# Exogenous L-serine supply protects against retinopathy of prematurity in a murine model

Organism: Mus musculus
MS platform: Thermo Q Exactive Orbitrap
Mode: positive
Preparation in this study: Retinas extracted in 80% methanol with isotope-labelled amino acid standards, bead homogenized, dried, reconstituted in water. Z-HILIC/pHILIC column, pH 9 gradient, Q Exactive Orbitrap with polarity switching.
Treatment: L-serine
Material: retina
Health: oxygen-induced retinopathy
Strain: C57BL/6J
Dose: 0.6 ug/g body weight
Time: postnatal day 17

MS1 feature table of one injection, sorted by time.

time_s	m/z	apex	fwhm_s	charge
527	177.0874	6.2e4	12	-
527	229.0495	5.3e4	12	-
527	512.1723	4.4e4	11	1
528	112.0725	1.2e5	12	-
528	509.1585	5.3e4	10	1
528	140.0469	4.0e4	10	-
528	216.0970	2.8e4	10	-
528	137.0751	2.3e4	19	-
529	113.0476	1.4e5	11	-
529	278.6118	5.2e4	15	2
529	182.0475	3.0e4	12	-
531	95.0243	5.7e4	14	-
531	139.0196	4.8e4	11	-
531	94.0403	4.6e4	14	-
532	147.0104	1.3e5	62	-
532	245.0890	2.8e4	15	-
532	266.0683	2.5e4	7	-
532	348.0652	2.4e4	11	-
532	159.0760	2.1e4	12	-
533	378.1317	7.5e4	9	1
533	156.9835	3.0e4	14	-
533	713.0653	2.3e4	9	-
533	256.0958	2.3e4	18	-
535	197.9877	1.6e5	11	-
535	223.0444	8.1e4	32	-
535	80.9483	4.9e4	14	-
535	174.9719	3.2e4	14	-
536	98.9845	6.0e4	13	-
536	199.0081	4.8e4	11	-
536	130.0609	3.1e4	8	-
536	96.9221	2.5e4	12	-
536	715.0612	2.1e4	11	-
537	166.0205	3.1e4	46	-
539	81.0452	2.2e5	11	-
539	95.0607	2.2e5	11	-
539	206.0474	9.7e4	12	-
539	188.0366	8.5e4	92	-
539	388.0713	6.8e4	7	-
539	250.9867	4.7e4	45	-
539	190.0566	2.8e4	25	-
